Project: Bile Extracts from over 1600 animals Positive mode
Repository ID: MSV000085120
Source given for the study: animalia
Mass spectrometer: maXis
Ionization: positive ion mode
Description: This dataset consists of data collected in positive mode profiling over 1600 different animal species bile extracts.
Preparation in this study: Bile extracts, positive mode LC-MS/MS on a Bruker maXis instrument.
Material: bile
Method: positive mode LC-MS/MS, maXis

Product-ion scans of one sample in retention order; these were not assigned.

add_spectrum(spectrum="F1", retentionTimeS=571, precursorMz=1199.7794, mz_array=np.array([146.961, 226.949, 478.912, 563.226, 563.309, 585.989, 731.417, 744.850, 791.521, 808.587, 809.541, 809.593, 876.610, 1197.726, 1199.778]), intensity_array=np.array([2, 2, 2, 2, 2, 2, 2, 2, 1, 5, 2, 2, 2, 5, 100]))

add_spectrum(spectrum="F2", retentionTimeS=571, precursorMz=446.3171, mz_array=np.array([125.016, 127.014, 163.026, 191.060, 192.066, 193.061, 208.087, 209.091, 210.086, 256.258, 446.318]), intensity_array=np.array([12, 6, 7, 31, 8, 5, 100, 16, 29, 16, 16]))

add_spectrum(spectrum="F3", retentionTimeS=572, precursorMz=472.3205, mz_array=np.array([125.014, 127.010, 134.999, 164.037, 191.060, 193.059, 208.089, 209.089, 210.086, 454.292, 470.233, 470.288]), intensity_array=np.array([14, 6, 7, 6, 36, 8, 100, 12, 30, 5, 6, 12]))

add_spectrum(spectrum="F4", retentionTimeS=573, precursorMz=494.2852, mz_array=np.array([163.033, 226.945, 293.273, 406.203, 422.393, 492.267, 494.286]), intensity_array=np.array([4, 3, 3, 3, 3, 42, 100]))

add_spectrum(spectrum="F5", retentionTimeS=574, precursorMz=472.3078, mz_array=np.array([125.017, 126.018, 127.010, 134.998, 163.029, 191.062, 193.060, 200.951, 208.089, 209.093, 210.085, 454.297, 470.289, 472.306]), intensity_array=np.array([6, 9, 4, 5, 5, 25, 10, 5, 100, 14, 25, 6, 29, 61]))

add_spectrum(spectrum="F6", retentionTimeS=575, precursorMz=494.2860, mz_array=np.array([184.876, 231.066, 290.128, 476.256, 492.158, 492.194, 492.271, 494.284]), intensity_array=np.array([6, 4, 7, 4, 4, 5, 69, 100]))

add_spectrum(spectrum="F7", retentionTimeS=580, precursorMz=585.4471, mz_array=np.array([107.088, 142.930, 158.960, 164.919, 166.923, 176.068, 184.894, 190.955, 191.057, 200.953, 208.093, 216.915, 226.949, 243.942, 326.896, 332.856, 516.163, 529.356, 529.396, 583.456, 583.486, 583.524, 585.440]), intensity_array=np.array([4, 5, 6, 10, 7, 6, 4, 4, 6, 12, 16, 6, 7, 9, 4, 4, 4, 12, 9, 9, 12, 6, 100]))

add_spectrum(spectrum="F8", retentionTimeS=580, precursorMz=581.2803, mz_array=np.array([142.936, 147.116, 156.982, 158.960, 164.922, 164.998, 175.032, 176.063, 189.161, 200.955, 226.942, 242.954, 252.967, 312.130, 312.851, 315.330, 494.267, 514.293, 515.308, 517.269]), intensity_array=np.array([43, 7, 5, 8, 100, 5, 9, 5, 5, 5, 5, 6, 6, 7, 5, 5, 8, 6, 6, 7]))

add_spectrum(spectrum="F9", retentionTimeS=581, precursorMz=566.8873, mz_array=np.array([142.941, 158.922, 158.966, 162.006, 164.920, 179.031, 226.953, 228.953, 284.303, 294.942, 312.042, 362.892, 495.297, 496.281, 506.281]), intensity_array=np.array([10, 6, 61, 4, 10, 5, 100, 6, 6, 7, 5, 6, 5, 8, 4]))

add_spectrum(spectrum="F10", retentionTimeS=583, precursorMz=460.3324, mz_array=np.array([125.017, 127.011, 149.020, 156.094, 158.965, 172.113, 184.899, 191.063, 193.063, 208.089, 209.090, 210.087, 258.116, 270.276, 271.292, 327.248, 441.312, 460.338]), intensity_array=np.array([25, 7, 7, 7, 5, 5, 6, 35, 6, 100, 16, 17, 5, 16, 6, 5, 6, 21]))

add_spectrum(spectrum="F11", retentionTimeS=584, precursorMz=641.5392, mz_array=np.array([134.999, 142.941, 155.060, 164.922, 176.033, 181.069, 191.052, 200.955, 208.085, 210.093, 216.924, 218.924, 226.951, 231.038, 232.910, 238.078, 244.986, 283.216, 283.261, 284.255, 301.139, 311.294, 312.285, 312.309, 430.373, 436.109, 437.152, 437.197, 472.307, 473.321, 490.833, 639.387, 639.444, 639.500, 639.611, 641.531]), intensity_array=np.array([3, 5, 3, 13, 5, 3, 4, 10, 10, 5, 4, 5, 5, 3, 8, 7, 4, 5, 18, 6, 3, 26, 3, 4, 3, 4, 4, 3, 4, 3, 3, 4, 7, 6, 4, 100]))

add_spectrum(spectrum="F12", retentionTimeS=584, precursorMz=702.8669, mz_array=np.array([158.967, 200.951, 218.918, 222.880, 226.952, 232.910, 294.940, 362.931, 363.925, 430.846, 430.915, 566.838, 647.404, 700.560]), intensity_array=np.array([14, 5, 4, 10, 100, 7, 14, 19, 6, 4, 10, 4, 4, 7]))

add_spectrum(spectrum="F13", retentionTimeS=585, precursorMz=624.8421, mz_array=np.array([142.937, 158.963, 164.917, 208.084, 216.925, 218.923, 226.952, 353.945, 421.247, 475.987, 477.993, 492.269, 495.298, 540.016, 558.020, 621.810, 622.034, 622.381, 623.017, 623.043]), intensity_array=np.array([5, 15, 7, 6, 22, 7, 34, 6, 4, 7, 6, 16, 5, 12, 8, 4, 100, 4, 9, 11]))

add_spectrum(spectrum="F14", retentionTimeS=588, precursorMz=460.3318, mz_array=np.array([125.016, 127.013, 163.028, 191.060, 192.066, 193.056, 208.089, 209.089, 210.086, 270.275, 271.283, 460.325]), intensity_array=np.array([20, 5, 7, 38, 8, 8, 100, 15, 31, 18, 6, 18]))

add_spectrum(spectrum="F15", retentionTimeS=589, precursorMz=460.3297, mz_array=np.array([125.017, 127.011, 140.026, 156.099, 158.955, 163.031, 191.063, 192.060, 193.054, 208.086, 209.091, 210.090, 270.278, 460.332]), intensity_array=np.array([18, 4, 5, 5, 4, 6, 16, 4, 6, 100, 8, 25, 11, 15]))

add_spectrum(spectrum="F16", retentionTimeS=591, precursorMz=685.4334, mz_array=np.array([685.433]), intensity_array=np.array([100]))

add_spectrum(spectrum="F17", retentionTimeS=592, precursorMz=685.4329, mz_array=np.array([685.433]), intensity_array=np.array([100]))

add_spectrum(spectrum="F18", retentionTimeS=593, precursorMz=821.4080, mz_array=np.array([226.953, 492.274, 685.433, 686.436, 687.451]), intensity_array=np.array([7, 5, 100, 40, 10]))

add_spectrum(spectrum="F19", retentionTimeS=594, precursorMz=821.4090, mz_array=np.array([216.921, 226.949, 494.265, 685.279, 685.428, 686.434, 687.431]), intensity_array=np.array([6, 10, 8, 8, 100, 46, 12]))

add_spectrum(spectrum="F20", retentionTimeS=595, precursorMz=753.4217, mz_array=np.array([158.960, 200.950, 216.921, 226.948, 492.229, 492.268, 493.275, 494.270, 495.219, 495.259, 496.257, 551.319, 552.328, 607.386, 608.349, 608.397, 663.460, 685.437, 686.439, 687.396, 687.436]), intensity_array=np.array([10, 7, 11, 17, 7, 9, 4, 11, 6, 6, 6, 13, 8, 10, 5, 6, 4, 100, 49, 8, 13]))

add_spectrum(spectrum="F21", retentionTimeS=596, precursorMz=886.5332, mz_array=np.array([125.016, 158.960, 179.058, 181.065, 207.056, 208.060, 209.051, 216.923, 224.083, 225.084, 226.080, 226.952, 227.070, 270.974, 271.977, 294.944, 492.265, 685.443]), intensity_array=np.array([8, 11, 12, 7, 54, 12, 17, 8, 100, 17, 36, 23, 4, 7, 4, 4, 5, 11]))

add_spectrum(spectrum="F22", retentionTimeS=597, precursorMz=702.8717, mz_array=np.array([158.964, 164.920, 208.088, 216.923, 226.949, 228.956, 232.912, 294.929, 362.908, 430.909, 495.230, 495.290, 496.294, 685.423, 699.460, 699.579, 700.474, 700.583]), intensity_array=np.array([36, 5, 4, 9, 100, 5, 4, 13, 8, 5, 4, 12, 7, 5, 7, 51, 8, 37]))

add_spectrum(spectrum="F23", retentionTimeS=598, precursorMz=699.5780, mz_array=np.array([158.965, 176.924, 216.925, 218.913, 226.949, 274.862, 294.945, 299.179, 300.993, 336.930, 344.969, 355.048, 492.270, 493.218, 493.274, 494.282, 495.221, 495.289, 496.282, 559.499, 628.243, 630.252, 697.589, 699.578]), intensity_array=np.array([15, 3, 4, 3, 63, 3, 5, 3, 3, 3, 3, 3, 14, 3, 11, 36, 3, 20, 4, 4, 3, 4, 3, 100]))

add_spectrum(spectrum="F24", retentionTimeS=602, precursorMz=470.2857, mz_array=np.array([200.954, 208.081, 284.291, 395.261, 397.268, 413.255, 452.277, 454.291, 470.280]), intensity_array=np.array([32, 17, 7, 11, 7, 8, 7, 15, 100]))

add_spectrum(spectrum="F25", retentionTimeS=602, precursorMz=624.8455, mz_array=np.array([135.002, 158.966, 200.940, 216.922, 218.920, 226.950, 351.962, 455.979, 477.987, 492.168, 492.271, 494.244, 539.957, 540.010, 540.962, 541.003, 558.020, 622.026, 622.427, 622.456, 623.032]), intensity_array=np.array([7, 12, 5, 40, 6, 38, 8, 5, 12, 5, 29, 6, 5, 16, 5, 6, 6, 100, 7, 8, 23]))

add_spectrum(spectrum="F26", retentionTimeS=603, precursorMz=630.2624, mz_array=np.array([126.020, 135.000, 140.903, 158.935, 158.961, 191.033, 200.955, 216.925, 218.916, 226.949, 227.958, 351.172, 408.053, 463.209, 492.136, 492.264, 493.232, 493.282, 494.193, 494.286, 495.282, 496.284]), intensity_array=np.array([5, 5, 5, 5, 13, 10, 7, 5, 6, 26, 7, 5, 5, 5, 5, 97, 10, 27, 13, 100, 19, 5]))

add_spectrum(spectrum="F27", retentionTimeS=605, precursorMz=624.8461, mz_array=np.array([142.943, 158.964, 159.971, 208.968, 216.920, 218.913, 226.952, 311.945, 331.949, 415.984, 455.967, 475.992, 477.944, 477.995, 492.271, 494.285, 496.297, 540.004, 621.841, 622.031, 622.438, 623.023]), intensity_array=np.array([5, 26, 5, 4, 37, 7, 50, 5, 5, 6, 6, 6, 6, 6, 24, 6, 5, 14, 6, 100, 7, 17]))

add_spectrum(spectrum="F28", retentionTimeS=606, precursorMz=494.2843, mz_array=np.array([147.001, 194.060, 226.953, 231.166, 359.201, 492.133, 492.265, 494.283]), intensity_array=np.array([3, 2, 3, 2, 2, 2, 51, 100]))

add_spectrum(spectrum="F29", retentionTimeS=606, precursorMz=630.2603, mz_array=np.array([158.966, 164.924, 208.097, 218.919, 221.930, 226.948, 270.990, 286.145, 377.846, 492.172, 492.271, 493.269, 494.280, 495.173, 495.295, 559.515]), intensity_array=np.array([26, 5, 10, 7, 6, 41, 7, 6, 6, 14, 80, 31, 100, 8, 28, 7]))

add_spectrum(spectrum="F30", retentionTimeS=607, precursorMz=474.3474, mz_array=np.array([125.015, 127.013, 135.000, 191.063, 193.062, 200.952, 208.088, 209.093, 210.085, 284.295, 472.299, 474.344]), intensity_array=np.array([17, 5, 9, 32, 9, 4, 100, 20, 30, 17, 19, 19]))

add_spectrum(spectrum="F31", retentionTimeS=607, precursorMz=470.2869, mz_array=np.array([125.016, 166.050, 179.906, 191.035, 191.060, 200.955, 208.050, 208.088, 284.278, 395.267, 454.285, 470.284]), intensity_array=np.array([11, 6, 5, 7, 6, 10, 6, 19, 6, 8, 9, 100]))

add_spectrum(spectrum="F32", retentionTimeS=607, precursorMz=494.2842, mz_array=np.array([222.978, 492.180, 492.267, 494.285]), intensity_array=np.array([2, 5, 52, 100]))

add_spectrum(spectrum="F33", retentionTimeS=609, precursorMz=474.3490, mz_array=np.array([125.016, 135.004, 191.060, 192.060, 193.057, 200.954, 208.089, 209.091, 210.085, 284.294, 472.293, 474.347]), intensity_array=np.array([12, 12, 25, 5, 9, 6, 100, 10, 22, 19, 19, 13]))

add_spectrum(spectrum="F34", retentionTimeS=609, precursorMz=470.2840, mz_array=np.array([125.009, 191.049, 200.928, 200.948, 208.089, 264.850, 267.062, 284.218, 355.128, 395.248, 397.264, 413.283, 454.292, 470.285]), intensity_array=np.array([10, 11, 8, 15, 18, 5, 5, 6, 5, 13, 9, 7, 24, 100]))

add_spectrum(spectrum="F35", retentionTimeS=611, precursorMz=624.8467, mz_array=np.array([158.964, 200.959, 208.081, 216.920, 217.933, 218.880, 218.917, 226.948, 227.958, 312.052, 331.897, 331.952, 333.956, 340.377, 351.961, 393.967, 413.952, 415.983, 456.002, 457.990, 476.002, 477.969, 492.209, 492.263, 493.265, 494.248, 494.278, 539.938, 540.000, 541.005, 558.004, 621.922, 622.023, 622.440, 623.008, 623.031]), intensity_array=np.array([35, 6, 7, 52, 6, 8, 9, 59, 5, 5, 5, 9, 5, 5, 8, 9, 6, 7, 6, 7, 5, 11, 9, 27, 6, 5, 7, 6, 25, 9, 8, 11, 100, 30, 21, 19]))

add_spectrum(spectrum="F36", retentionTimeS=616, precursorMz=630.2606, mz_array=np.array([134.980, 135.007, 142.941, 158.963, 162.049, 183.010, 190.976, 200.967, 208.092, 218.923, 224.929, 226.922, 226.951, 232.998, 246.104, 299.113, 356.102, 492.267, 493.187, 493.232, 493.274, 494.286, 495.239, 495.286, 630.267]), intensity_array=np.array([4, 6, 6, 13, 6, 4, 5, 5, 6, 6, 6, 6, 26, 4, 5, 6, 4, 56, 5, 9, 22, 100, 7, 35, 5]))

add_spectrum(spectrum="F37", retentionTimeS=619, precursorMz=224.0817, mz_array=np.array([125.015, 125.041, 127.008, 128.055, 129.074, 130.076, 138.007, 139.001, 141.012, 142.079, 144.089, 151.034, 152.064, 153.013, 153.071, 154.072, 163.022, 165.007, 165.034, 172.088, 179.008, 179.065, 180.068, 181.067, 189.044, 191.046, 206.068, 207.052, 209.056]), intensity_array=np.array([100, 6, 14, 7, 13, 7, 6, 10, 7, 9, 12, 8, 7, 5, 7, 6, 6, 16, 8, 7, 7, 15, 6, 12, 12, 7, 5, 10, 10]))

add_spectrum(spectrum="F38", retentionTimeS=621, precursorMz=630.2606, mz_array=np.array([158.960, 162.047, 176.070, 216.913, 218.922, 226.953, 492.195, 492.268, 493.269, 494.224, 494.289, 495.292, 496.308, 628.396]), intensity_array=np.array([9, 6, 4, 4, 12, 17, 11, 54, 15, 7, 100, 26, 6, 5]))

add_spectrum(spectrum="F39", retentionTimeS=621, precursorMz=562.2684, mz_array=np.array([135.002, 158.945, 158.967, 208.082, 216.927, 218.920, 245.089, 286.982, 350.324, 492.183, 492.268, 493.276, 494.148, 494.281, 495.288, 496.274, 559.536, 560.523]), intensity_array=np.array([5, 7, 8, 4, 4, 8, 4, 5, 5, 8, 55, 25, 6, 100, 30, 7, 11, 6]))

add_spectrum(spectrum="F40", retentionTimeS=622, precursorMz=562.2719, mz_array=np.array([135.005, 158.951, 200.951, 216.929, 222.970, 226.939, 226.963, 492.146, 492.264, 493.158, 493.276, 494.138, 494.283, 495.185, 495.237, 495.282, 496.277, 559.527, 560.510]), intensity_array=np.array([12, 5, 7, 7, 5, 7, 8, 5, 55, 4, 21, 5, 100, 4, 4, 36, 5, 6, 9]))
